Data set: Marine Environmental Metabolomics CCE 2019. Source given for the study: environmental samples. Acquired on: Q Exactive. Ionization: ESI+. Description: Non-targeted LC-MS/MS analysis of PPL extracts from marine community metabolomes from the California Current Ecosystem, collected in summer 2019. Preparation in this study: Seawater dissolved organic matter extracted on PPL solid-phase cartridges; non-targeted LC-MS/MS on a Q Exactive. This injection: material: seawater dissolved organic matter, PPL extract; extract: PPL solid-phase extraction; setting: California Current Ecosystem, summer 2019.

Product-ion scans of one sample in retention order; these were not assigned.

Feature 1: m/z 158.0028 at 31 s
MZ           I (%)
=========================
78.9975      33
97.0079      39
106.9921     100
125.0025     66
158.0026     3

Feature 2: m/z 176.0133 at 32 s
MZ           I (%)
=========================
78.9976      11
97.0080      35
106.9922     77
120.0237     1
125.0026     100
130.0079     3
148.0183     4
158.0027     33
166.0289     2
176.0132     10

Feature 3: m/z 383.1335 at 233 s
MZ           I (%)
=========================
81.0705      100
109.0652     64
126.0915     75
259.0961     58
273.1124     62
301.1078     61
305.1041     53
319.1186     100
337.1329     53
347.1137     70
351.0357     63
365.1234     96
366.1140     58
366.1625     67

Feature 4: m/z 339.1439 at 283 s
MZ           I (%)
=========================
173.0961     52
187.1117     61
201.0912     51
215.1068     68
229.1223     61
233.1160     53
257.1173     61
261.1138     62
275.1286     94
293.1403     51
303.1239     68
307.1295     65
321.1362     100
322.1329     50

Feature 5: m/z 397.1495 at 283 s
MZ           I (%)
=========================
81.0705      95
126.0915     100
213.0913     67
227.1066     65
273.1129     77
301.1078     71
315.1231     81
319.1181     77
333.1339     93
361.1259     82
365.1318     80
379.1353     95
380.1337     74
397.1467     98

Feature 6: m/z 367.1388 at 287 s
MZ           I (%)
=========================
156.1023     78
157.1041     86
201.0910     54
215.1072     60
229.1219     58
243.1009     66
257.1171     63
275.1288     57
285.1128     53
289.1086     55
303.1240     85
321.1351     67
331.1182     68
349.1302     100

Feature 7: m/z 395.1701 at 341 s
MZ           I (%)
=========================
215.1064     53
229.1219     59
257.1172     53
271.1332     71
285.1490     56
299.1285     72
313.1439     61
317.1392     84
331.1545     91
359.1496     72
360.1501     51
377.1592     100
378.1594     58
395.1737     87

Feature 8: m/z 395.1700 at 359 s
MZ           I (%)
=========================
229.1222     63
243.1378     57
253.1223     59
257.1170     67
271.1335     83
285.1491     60
289.1439     55
299.1285     69
313.1437     63
317.1389     81
331.1544     81
359.1492     67
377.1584     97
395.1718     100

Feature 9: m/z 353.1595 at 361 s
MZ           I (%)
=========================
173.0961     47
187.1118     50
215.1068     58
229.1223     79
243.1375     50
247.1329     44
257.1174     47
271.1331     47
275.1280     74
289.1433     79
307.1540     54
317.1385     71
335.1487     100
353.1568     64

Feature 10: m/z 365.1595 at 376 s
MZ           I (%)
=========================
84.0814      100
93.0704      57
98.0969      81
199.1119     56
241.1226     69
259.1329     61
287.1279     71
301.1434     76
319.1541     72
329.1378     56
329.1746     56
347.1486     85
347.1862     55
365.1596     99

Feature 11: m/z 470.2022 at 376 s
MZ           I (%)
=========================
184.0733     72
329.1385     51
357.1330     57
371.1875     47
375.1434     67
389.1570     75
403.1325     55
407.1692     58
417.1528     60
417.2009     55
421.1461     64
435.1560     100
435.2073     56
453.1715     51

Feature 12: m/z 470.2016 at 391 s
MZ           I (%)
=========================
81.0342      82
141.0548     47
315.1232     52
329.1388     46
343.1549     44
357.1330     48
375.1414     70
375.1858     45
389.1557     51
403.1333     59
417.1985     58
421.1437     48
435.1544     100
435.2056     66

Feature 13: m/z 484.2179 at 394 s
MZ           I (%)
=========================
81.0705      48
93.0703      36
119.0860     35
135.0805     36
343.1545     37
371.1490     55
389.1597     63
403.1758     52
417.1506     45
421.1894     38
431.1609     56
435.1658     53
449.1779     100
467.1919     45

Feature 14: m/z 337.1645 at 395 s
MZ           I (%)
=========================
81.0705      57
95.0860      46
157.1012     53
171.1168     48
217.1221     52
231.1017     47
231.1378     64
245.1536     49
259.1333     69
273.1487     76
291.1595     55
301.1435     56
319.1544     100
337.1650     85

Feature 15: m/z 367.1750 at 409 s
MZ           I (%)
=========================
119.0856     58
151.0755     59
187.1114     61
215.1068     56
229.1221     76
243.1377     100
271.1330     82
289.1432     82
303.1592     75
331.1535     58
332.1566     58
349.1646     70
350.1664     61
367.1740     55

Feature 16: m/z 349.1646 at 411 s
MZ           I (%)
=========================
81.0705      68
84.0814      43
119.0857     48
229.1223     40
243.1378     53
257.1541     42
271.1332     53
285.1491     61
289.1439     43
303.1595     68
313.1436     40
331.1542     81
331.1911     47
349.1656     100

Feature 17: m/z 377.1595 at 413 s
MZ           I (%)
=========================
81.0705      39
84.0814      51
95.0861      32
107.0860     34
119.0858     33
211.1121     33
271.1334     32
285.1487     33
299.1282     33
299.1642     32
313.1433     40
359.1487     60
359.1859     39
377.1583     100

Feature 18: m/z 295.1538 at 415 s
MZ           I (%)
=========================
81.0705      97
105.0703     51
119.0858     48
121.1014     63
175.1117     66
189.1275     62
203.1069     48
217.1225     81
231.1379     75
235.1323     58
249.1482     60
259.1326     58
277.1435     86
295.1543     100

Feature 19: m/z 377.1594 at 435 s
MZ           I (%)
=========================
79.0549      31
81.0705      62
107.0494     32
109.0650     39
137.0598     62
203.0703     39
215.1067     33
299.1648     31
313.1801     36
331.1538     41
345.1338     33
359.1485     71
359.1857     44
377.1579     100

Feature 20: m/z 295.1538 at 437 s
MZ           I (%)
=========================
81.0705      100
84.0814      55
95.0860      50
97.0652      95
133.1014     48
175.1117     57
177.0910     66
189.1275     53
203.1068     67
217.1225     72
221.1166     54
235.1323     60
277.1440     54
295.1547     66

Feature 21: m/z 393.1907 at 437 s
MZ           I (%)
=========================
81.0705      100
93.0704      53
95.0861      57
107.0859     52
109.1015     38
121.1015     40
255.1378     43
269.1535     54
297.1482     43
315.1588     59
329.1747     39
343.1536     39
375.1810     73
393.1916     53

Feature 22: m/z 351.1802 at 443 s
MZ           I (%)
=========================
81.0705      80
107.0859     77
119.0858     52
133.1012     52
157.1012     54
245.1537     60
255.1381     64
259.1328     64
273.1487     78
287.1643     72
315.1591     56
319.1542     53
333.1697     92
351.1804     100

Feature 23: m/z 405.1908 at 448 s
MZ           I (%)
=========================
81.0706      47
86.0970      76
95.0496      30
95.0862      34
105.0704     28
107.0860     32
109.0653     28
119.0858     33
133.1010     29
161.0960     29
327.1596     38
341.1750     32
387.1799     52
405.1913     100

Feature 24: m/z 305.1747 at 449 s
MZ           I (%)
=========================
81.0706      35
93.0704      19
95.0861      23
119.0858     23
133.1014     18
151.0755     31
157.1013     19
171.1171     18
199.1120     17
245.1537     41
259.1696     21
287.1647     37
287.2052     24
305.1758     100

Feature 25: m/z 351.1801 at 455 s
MZ           I (%)
=========================
81.0705      92
93.0704      100
95.0860      86
119.0857     63
145.1013     62
171.1168     66
273.1490     83
287.1644     80
305.1752     61
315.1596     60
332.7381     77
333.1699     97
341.7425     75
351.1798     88

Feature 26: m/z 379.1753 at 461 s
MZ           I (%)
=========================
81.0705      100
93.0703      61
107.0859     60
109.0651     99
119.0856     67
157.1013     67
227.1072     64
241.1221     68
255.1381     63
283.1333     71
301.1440     81
347.1483     62
361.1647     87
379.1722     100

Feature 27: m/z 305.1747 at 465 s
MZ           I (%)
=========================
81.0705      45
93.0704      23
95.0860      33
107.0859     26
145.1012     23
163.0754     29
171.1168     24
203.1068     26
205.1226     26
245.1165     25
245.1537     33
259.1697     28
287.1646     52
305.1754     100

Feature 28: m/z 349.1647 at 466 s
MZ           I (%)
=========================
81.0705      100
84.0813      57
93.0704      74
95.0860      62
107.0859     62
119.0858     60
159.1169     65
187.1118     53
215.1067     65
243.1380     56
313.1799     54
331.1538     58
331.1906     98
349.1643     83

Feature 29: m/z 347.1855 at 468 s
MZ           I (%)
=========================
81.0706      34
84.0814      31
93.0705      32
95.0860      27
105.0704     22
107.0860     32
131.0856     22
133.1014     23
241.1225     22
269.1540     26
283.1696     28
301.1804     31
329.1752     48
347.1848     100

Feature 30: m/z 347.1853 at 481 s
MZ           I (%)
=========================
81.0705      29
107.0859     29
135.0804     23
191.0703     46
241.1223     24
241.1592     24
269.1538     29
283.1695     31
287.1647     26
291.1228     27
301.1805     34
311.1638     25
329.1752     55
347.1862     100
